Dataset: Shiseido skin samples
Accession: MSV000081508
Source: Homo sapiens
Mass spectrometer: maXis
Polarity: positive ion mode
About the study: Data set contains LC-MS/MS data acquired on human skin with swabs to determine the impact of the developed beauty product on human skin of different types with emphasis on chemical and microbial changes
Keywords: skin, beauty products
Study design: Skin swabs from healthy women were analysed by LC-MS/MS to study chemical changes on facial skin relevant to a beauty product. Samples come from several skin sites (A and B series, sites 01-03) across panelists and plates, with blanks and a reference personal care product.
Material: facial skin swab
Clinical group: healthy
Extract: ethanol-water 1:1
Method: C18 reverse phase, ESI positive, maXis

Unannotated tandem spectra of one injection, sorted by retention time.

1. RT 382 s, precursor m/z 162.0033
101.0567/31 144.0943/7 162.0072/100

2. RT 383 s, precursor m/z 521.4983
234.2289/23 241.2131/31 253.2186/64 254.2172/25 281.1693/33 314.1856/27 388.8420/23 451.7048/25 452.3244/34 498.5022/45 503.8710/31 507.4966/100 519.3239/27 519.7728/24

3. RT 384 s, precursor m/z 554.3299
87.0430/98 133.1137/86 134.0828/92 167.1432/79 246.0686/73 255.2384/83 281.2397/100 282.2504/81 317.2051/82 449.2527/92 458.2850/73 508.9187/94 523.8184/82 544.6213/82

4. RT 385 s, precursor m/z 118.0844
118.0360/48 118.0869/100

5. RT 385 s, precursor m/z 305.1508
113.1381/33 135.1161/13 171.1358/51 212.2107/40 252.9019/28 278.8737/31 285.2395/100 285.7985/11 286.2446/75 303.1827/64

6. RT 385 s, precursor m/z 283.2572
139.1082/47 171.1389/100 194.9466/77 224.8953/53 252.9516/84 263.9106/53 265.2589/55 266.9729/68 267.0879/33 269.9247/9

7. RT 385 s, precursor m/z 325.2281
183.1725/43 184.1432/44 189.0338/21 251.0852/50 255.1654/26 265.8838/38 278.0977/41 285.2005/100 301.1235/56 303.1862/21 307.2338/32 307.9034/49 322.3371/18 323.2704/38

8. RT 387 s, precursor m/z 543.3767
107.0830/54 133.0856/53 225.1215/59 243.0974/60 267.2275/59 269.2406/100 342.4073/68 342.8671/56 369.8707/77 451.8572/67 456.3280/80 516.5040/56 518.8306/71 541.3511/59

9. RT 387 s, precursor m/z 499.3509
139.0588/31 241.2077/25 294.1678/24 334.1840/23 352.7955/25 362.0902/21 371.7617/28 387.8558/36 398.3412/27 405.0612/22 437.2440/28 441.8170/24 446.8286/24 497.3319/100

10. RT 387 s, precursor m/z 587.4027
178.1162/10 205.0921/11 239.0613/7 265.1798/10 270.1832/7 349.7234/8 442.2441/8 546.2642/9 549.7802/7 561.9939/8 562.3040/8 583.7005/8 585.3455/11 587.4100/100

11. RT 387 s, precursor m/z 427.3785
135.1105/21 172.1322/22 225.8950/26 321.2244/26 324.3225/100 330.9166/23 332.8491/28 336.8912/18 368.8934/23 411.1805/18 412.8595/27 420.2328/26 425.2836/29 425.3609/27

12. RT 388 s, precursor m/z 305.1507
171.0133/20 183.0738/18 193.0462/14 230.9313/10 239.1129/18 239.7747/5 248.9500/21 263.1493/15 273.1013/2 286.2619/23 289.1665/11 303.1817/14 305.1540/100

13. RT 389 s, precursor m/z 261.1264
99.0728/86 163.0259/44 193.8857/99 225.2157/82 243.0521/100

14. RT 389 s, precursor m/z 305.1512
147.0819/11 149.1870/3 212.2049/9 245.2218/7 282.9130/13 285.2361/10 305.1546/100

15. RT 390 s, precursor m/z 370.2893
132.0635/100 132.1236/10 133.0665/12 149.0225/11 187.1458/11 233.1359/11 284.8581/16 309.2038/7 313.1815/12 323.3142/8 329.1916/12 333.2393/8 345.3672/8 368.3132/12

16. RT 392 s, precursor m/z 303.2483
95.0887/21 97.0930/22 191.1247/27 194.1021/20 194.9103/29 211.2043/56 229.2347/17 247.0612/20 248.0835/19 276.8844/16 284.1568/51 285.2360/100 301.1001/22 301.1563/44

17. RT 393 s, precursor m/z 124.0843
83.0499/11 83.9245/3 124.0857/100

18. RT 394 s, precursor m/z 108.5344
89.0194/22 89.9624/16 97.5115/20 98.5114/100 98.5740/8 99.5106/34 99.5287/49 108.5378/52

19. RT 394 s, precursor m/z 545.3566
89.0592/100 157.0883/64 223.8927/55 255.2271/76 268.9573/61 341.8002/92 369.8777/73 400.3601/59 404.4853/79 429.8367/55 435.2989/58 441.9838/88 457.8289/62 498.9779/65

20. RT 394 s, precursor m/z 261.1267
194.9067/10 194.9316/7 197.9159/1 200.1550/3 239.9343/7 242.0802/5 250.1868/10 261.1305/100

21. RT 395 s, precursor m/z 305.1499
173.1306/56 183.0489/94 246.1338/75 254.8908/100 269.2196/94 271.1539/51 286.2358/53 298.9396/76 303.1374/69

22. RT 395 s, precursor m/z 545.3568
222.1428/6 255.2278/20 277.0969/6 287.1398/6 292.8855/6 303.1158/6 364.8158/6 368.8713/7 420.3357/5 468.8840/6 476.9446/8 514.1356/7 543.3372/7 545.3635/100

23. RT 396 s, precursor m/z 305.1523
195.1329/100 206.1385/77 238.9400/41 274.1630/95 295.1573/34

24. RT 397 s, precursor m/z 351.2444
84.0820/17 89.0630/21 189.0132/13 249.1823/14 251.2790/14 278.8878/30 279.7744/12 290.8920/17 293.1858/21 296.8612/17 334.8923/20 344.9113/20 349.1780/27 351.2459/100

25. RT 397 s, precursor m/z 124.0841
88.9575/15 96.0575/20 124.0874/100

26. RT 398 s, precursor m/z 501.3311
89.0598/7 133.0838/8 169.0184/4 174.0240/3 177.1084/6 255.2316/24 256.2721/4 319.6976/4 327.1990/3 336.3926/6 400.7835/3 410.8308/3 456.0230/4 501.3378/100

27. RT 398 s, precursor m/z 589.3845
96.0931/10 133.0878/6 152.0766/9 233.0633/6 269.2498/12 283.2640/16 330.1974/7 335.2226/6 336.8799/10 397.0282/5 520.2620/7 523.3220/5 575.3232/7 589.3895/100

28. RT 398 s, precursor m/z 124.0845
81.7897/3 105.0012/14 124.0862/100

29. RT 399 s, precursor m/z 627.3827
133.0865/83 221.1545/44 225.9706/39 255.2338/59 267.2255/60 269.2493/47 298.1650/38 308.9097/40 351.1274/40 385.8148/42 389.7382/62 413.1696/42 583.0003/40 627.3913/100

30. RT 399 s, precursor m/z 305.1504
171.0130/9 173.0954/11 209.0398/12 223.0457/2 224.1242/12 241.9926/5 256.2375/8 283.9577/12 289.1187/10 289.2379/6 295.9039/8 303.1483/9 305.1527/100

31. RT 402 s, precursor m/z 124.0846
124.0384/21 124.0847/100

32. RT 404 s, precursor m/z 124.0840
87.9448/24 124.0868/100

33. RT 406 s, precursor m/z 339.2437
209.1339/44 220.0578/75 234.9011/74 252.1029/84 253.1088/86 255.0517/71 271.1232/66 274.1721/25 284.8547/84 307.8987/26 317.2051/69 320.2981/67 321.8826/96 332.4086/100

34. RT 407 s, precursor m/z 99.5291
88.0012/40 90.5243/22 99.5308/100

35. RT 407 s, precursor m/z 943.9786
177.0982/65 233.0668/66 322.2667/68 351.2522/85 455.2976/68 501.7806/60 604.5095/62 646.3151/69 711.7225/61 780.3597/63 864.1646/100 902.9937/61 908.6200/71 928.6520/69

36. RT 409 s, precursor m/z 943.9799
178.1693/10 308.1688/10 352.2781/13 374.0407/12 638.2656/9 782.3102/13 806.0101/10 808.7556/13 814.6854/10 818.2114/14 825.4317/9 915.0574/11 919.1190/15 943.9930/100

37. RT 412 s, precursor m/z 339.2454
149.0609/46 212.1415/100 233.0630/78 297.1675/55 303.8196/65 306.9476/50 318.2070/43 319.2305/75 336.6634/18 337.1205/56

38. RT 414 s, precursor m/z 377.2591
120.0782/18 149.0670/16 166.1024/18 240.1041/26 252.0795/10 277.0952/14 289.1835/19 303.1031/14 305.8640/8 328.8558/15 332.8969/12 374.9748/14 377.2605/100

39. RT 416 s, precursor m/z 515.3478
269.2487/9 270.2493/8 281.2454/12 300.1681/12 322.8643/8 355.0172/9 356.2119/8 369.8592/9 442.4923/9 454.2369/12 467.3473/14 498.4953/11 513.3500/13 515.3538/100

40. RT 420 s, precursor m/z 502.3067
87.0420/11 168.1531/10 174.0689/27 227.1134/17 266.8525/14 281.2440/65 281.8912/14 282.2494/11 283.2659/10 398.8604/10 491.8044/10 499.8028/11 500.2972/10 502.3081/100

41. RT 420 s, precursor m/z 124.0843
123.0509/10 123.0889/14 124.0349/12 124.0852/100

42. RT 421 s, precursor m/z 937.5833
165.0520/41 189.0362/60 283.2575/83 531.7717/71 537.3460/53 581.7423/44 626.6843/52 683.3632/41 811.0128/100 844.6460/62 846.6909/91 925.5070/69 934.7010/50 934.9111/91

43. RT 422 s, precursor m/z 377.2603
259.1209/6 274.9192/2 277.0864/3 290.8665/10 290.9082/10 299.9085/6 310.9680/7 314.8794/5 315.2355/6 341.8323/5 346.8664/5 349.8605/6 352.3734/9 377.2632/100

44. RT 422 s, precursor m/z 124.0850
83.0571/15 106.0030/18 124.0888/100

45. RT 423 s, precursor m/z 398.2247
149.0226/100 149.0530/3 150.0281/8 233.1168/12 240.0990/21 241.1004/5 250.0844/4 252.0611/6 266.0793/8 267.0798/7 268.0979/12 296.1304/8

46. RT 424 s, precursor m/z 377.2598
218.1038/26 226.1389/37 242.0556/5 297.0666/22 329.8776/23 340.9683/24 351.1032/22 358.2770/16 359.2585/30 362.1988/9 377.2639/100

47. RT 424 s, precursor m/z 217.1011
112.9839/12 194.9588/9 200.9517/13 217.1037/100

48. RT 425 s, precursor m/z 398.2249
121.0251/18 149.0225/100 150.0282/26 204.1726/19 224.0672/14 225.0571/15 233.1183/36 234.1194/15 239.0882/22 240.0998/30 252.0617/28 266.0817/29 281.0996/14 296.1315/31

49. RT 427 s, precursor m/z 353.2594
90.0623/63 143.1327/61 176.9846/46 215.1042/47 217.0320/39 218.0701/60 269.1393/40 289.8964/51 298.8103/41 313.2921/46 328.1601/37 329.1408/51 331.3045/100 332.2242/70

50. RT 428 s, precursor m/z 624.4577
133.0836/12 177.1142/5 281.2466/100 282.2497/22 607.4441/29 608.4398/10 609.4415/4 622.0291/6

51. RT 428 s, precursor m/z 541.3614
89.0568/24 124.0791/14 133.0891/29 188.1062/21 199.1296/16 232.1275/17 252.9087/18 283.2632/100 284.2607/50 309.2751/24 311.7843/17 455.2703/18 475.8542/18 501.3035/18

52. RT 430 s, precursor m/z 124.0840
124.0325/15 124.0858/100 124.1148/25

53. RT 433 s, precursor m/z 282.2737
95.0832/9 97.0966/6 109.0993/10 115.0821/12 121.1010/13 122.1030/14 137.0942/7 157.0872/12 167.1795/10 169.1594/9 240.2682/15 247.2457/13 265.2508/27 282.2776/100

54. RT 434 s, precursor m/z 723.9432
124.0822/6 133.0862/9 215.1281/6 283.2615/24 284.2691/13 307.2701/7 313.0984/6 508.3456/8 640.7037/6 705.7098/6 713.4810/6 721.5110/32 721.9814/9 723.9531/100

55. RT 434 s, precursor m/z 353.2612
286.9303/5 296.1726/12 317.1931/13 319.2464/13 319.8783/30 331.3047/25 332.3001/16 339.8861/26 353.2640/100

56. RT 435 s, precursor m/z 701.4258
89.0575/12 101.0586/15 205.0456/11 237.0384/15 283.2619/28 333.1900/15 401.8291/15 582.0098/11 601.3523/16 616.9736/12 630.7438/13 692.8666/12 698.9664/14 699.4633/100

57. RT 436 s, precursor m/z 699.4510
225.1507/18 278.0867/26 283.2645/100 295.6850/23 297.2910/31 361.0251/18 401.7982/47 529.2169/32 572.6927/37 633.4520/17 636.3878/27 652.3977/23 666.5742/29 696.4463/20

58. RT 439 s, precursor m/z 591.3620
89.0607/4 177.1098/3 283.1701/2 283.2611/38 284.2625/10 366.2263/2 449.7825/2 501.3563/1 580.3810/4 580.8835/2 588.3602/3 588.8868/6 589.4136/5 591.3697/100

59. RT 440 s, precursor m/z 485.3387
233.1568/71 236.9179/68 265.2479/52 309.2863/84 393.1665/41 421.3036/100 433.3037/86 450.8216/93 471.1392/22 479.4944/24 482.9514/38 483.3189/84

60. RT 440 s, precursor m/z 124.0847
107.0582/22 124.0855/100

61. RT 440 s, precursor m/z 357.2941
79.0531/9 81.0625/9 109.1022/12 118.0844/19 137.0989/9 149.1368/9 164.1499/11 191.1788/10 247.2388/29 248.2403/15 265.2519/100 283.2662/15 339.2923/35 357.2931/16

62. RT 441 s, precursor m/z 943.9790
282.9975/7 310.2930/7 312.2987/9 357.2397/11 433.1829/11 472.1793/8 531.2982/9 541.2619/9 648.6562/16 695.9429/7 824.5030/10 862.9183/7 940.6196/17 943.9788/100

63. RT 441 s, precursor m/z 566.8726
134.0864/66 142.9333/54 181.0407/87 196.0814/62 259.0995/77 283.2620/100 284.2619/91 331.1768/55 333.1964/54 372.0676/53 408.3753/59 564.5951/75 564.6572/62 564.9011/68

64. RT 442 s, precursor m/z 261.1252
97.0998/10 98.8774/5 237.0535/3 238.9128/11 239.8962/7 261.1278/100

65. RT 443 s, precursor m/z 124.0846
124.0390/5 124.0853/100 124.1250/14 124.4578/5

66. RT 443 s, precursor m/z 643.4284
133.0851/3 240.1086/4 309.2375/2 309.2777/13 309.3241/2 361.1822/3 377.8711/3 380.1420/2 526.6442/2 553.7474/2 582.6650/3 637.4099/3 640.9462/2 643.4380/100

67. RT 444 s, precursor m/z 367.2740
90.9774/85 120.0613/100 149.0908/66 251.8463/19 272.9319/61 289.9181/85 324.8385/39 327.1429/53 332.8412/72 348.8059/70 350.9748/62 365.1261/85

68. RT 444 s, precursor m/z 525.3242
134.9895/47 186.9890/72 311.2962/80 319.9418/55 349.9187/77 415.3266/59 473.1277/40 476.2511/72 477.1539/100 488.1341/44 488.1825/61 501.2527/41 501.4978/39 509.3524/40

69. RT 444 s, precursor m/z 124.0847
123.0910/29 124.0853/100 124.1426/12 124.3979/2

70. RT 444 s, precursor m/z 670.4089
166.0928/12 177.1095/10 283.2579/11 299.1943/11 309.2773/30 310.2821/25 393.2160/11 396.3806/11 439.3695/14 503.3197/10 511.3802/15 543.3511/13 668.4590/11 670.4186/100

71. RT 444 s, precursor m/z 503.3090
109.0239/49 189.1308/48 207.0568/45 283.2652/100 285.2548/46 315.1751/57 329.7278/56 377.2179/43 379.2095/47 410.9846/41 462.8358/48 463.2729/44 483.1884/41 485.7126/41

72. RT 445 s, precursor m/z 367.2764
158.9653/6 163.0834/11 189.9929/5 321.1105/9 362.9544/2 367.2795/100

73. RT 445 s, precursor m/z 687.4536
89.0699/3 133.0961/4 178.1065/3 232.8516/3 297.2811/4 298.2751/2 305.2377/4 310.2799/4 491.2485/3 604.3949/3 666.4950/3 684.5274/3 685.7362/3 687.4627/100

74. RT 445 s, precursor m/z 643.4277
95.0882/4 183.1342/3 194.9070/3 298.2795/7 309.2710/5 310.2815/4 393.2084/3 495.3275/3 584.9983/3 588.3776/3 634.9672/3 635.4504/3 636.3900/3 643.4373/100

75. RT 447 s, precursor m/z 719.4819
115.0785/5 184.9978/4 226.9604/5 296.1558/4 339.3312/6 391.2316/4 405.1999/4 463.5128/3 528.7992/5 604.8864/4 694.4062/5 716.4728/5 716.5436/4 719.4892/100

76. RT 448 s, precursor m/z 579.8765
107.0836/26 133.0893/21 152.1365/30 283.2593/100 295.2920/34 311.2934/30 314.9514/25 324.8058/21 348.2781/28 390.8169/22 531.0051/22 559.3469/52 577.3829/25 577.4173/31

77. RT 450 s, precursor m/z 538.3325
111.1167/21 171.0548/23 215.0808/21 215.1308/24 247.2376/21 248.2424/19 281.2372/19 292.1916/19 309.2718/100 409.9539/22 518.9713/27 527.8440/28 535.8693/22 538.3325/50

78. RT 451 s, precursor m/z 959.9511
190.1681/46 311.3180/26 328.2908/26 406.8224/28 502.2244/30 677.7078/28 731.6733/45 738.8773/35 762.9660/25 793.6622/36 822.3441/33 910.5755/30 951.7408/30 959.9413/100

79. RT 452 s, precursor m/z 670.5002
89.0595/4 133.0869/15 177.1111/8 221.1380/7 281.2433/4 283.1818/4 283.2615/100 284.2629/24 327.2006/3 653.4830/14 654.4911/5 655.4850/3 670.5071/84

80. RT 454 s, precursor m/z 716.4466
161.1222/88 261.1311/60 361.0156/55 377.2226/49 455.8715/59 502.6732/55 502.7607/49 520.2653/56 637.6833/56 638.7779/90 658.9144/55 672.0139/51 672.4447/100 692.6394/65

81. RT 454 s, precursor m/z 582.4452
283.2608/100 284.2628/27 285.2666/4 565.4312/21 566.4507/8 566.5626/3 567.4359/4

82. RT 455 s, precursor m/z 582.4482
125.1302/4 133.0836/6 177.1120/4 283.2617/100 284.2657/23 565.4308/21 566.4420/7 582.4562/42

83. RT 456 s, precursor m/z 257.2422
75.0421/54 85.1006/67 95.0159/74 95.0860/70 97.1051/80 103.0749/95 115.0755/100 123.1158/80 154.1323/86 197.8722/80 203.9545/77 205.0190/64 228.8994/52 237.9036/57

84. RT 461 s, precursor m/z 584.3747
99.1144/77 166.0896/59 299.2656/70 312.8480/80 335.9854/58 398.9712/95 412.0923/72 499.3484/68 507.3319/64 520.0093/71 551.8276/73 576.3021/69 581.3618/72 584.3745/100

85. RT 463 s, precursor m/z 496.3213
89.0589/64 98.1064/68 221.1359/53 240.1564/42 276.1554/68 421.2367/59 422.2443/43 458.2849/41 476.2933/42 481.2656/41 485.3372/57 486.7488/48 493.8382/85 494.3396/100

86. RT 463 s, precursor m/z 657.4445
331.1600/77 377.2181/74 482.2992/57 485.3312/51 485.3639/68 518.8448/100 561.3361/38 572.8278/54 603.3678/57 626.7546/46 627.1850/45 636.4788/44 637.2236/40 640.6561/57

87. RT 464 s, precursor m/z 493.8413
89.0615/41 133.0816/65 228.1517/47 254.1385/73 322.2393/41 329.1999/29 373.2081/50 400.8433/30 429.8748/47 437.2302/37 481.2556/100 485.3483/52 485.8438/33 491.3407/52

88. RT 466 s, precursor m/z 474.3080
137.0715/35 153.0905/22 218.9414/28 245.9231/32 283.1653/20 298.6754/31 307.1025/25 309.1873/17 389.3847/28 394.9731/22 418.9947/23 457.3034/19 466.0232/8 474.3148/100

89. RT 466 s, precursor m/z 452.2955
89.0584/19 133.0844/15 177.1138/11 188.0968/11 215.0399/13 284.9102/9 355.9315/9 357.7838/11 376.7519/7 423.0186/10 432.8402/9 437.2313/6 449.2977/9 452.2992/100

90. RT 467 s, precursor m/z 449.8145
84.0863/90 165.9185/96 199.0883/75 210.1122/66 216.9228/93 229.0136/83 241.1312/94 271.1329/89 284.8591/72 291.2727/64 310.7634/100 385.0433/96 421.1884/63 428.3500/65

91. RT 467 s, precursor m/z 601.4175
184.8882/2 252.9181/2 269.2475/3 331.1432/2 365.1003/2 407.3026/3 536.8372/2 541.7432/1 559.0508/1 561.1546/1 561.9905/1 569.4358/1 584.7147/2 601.4265/100
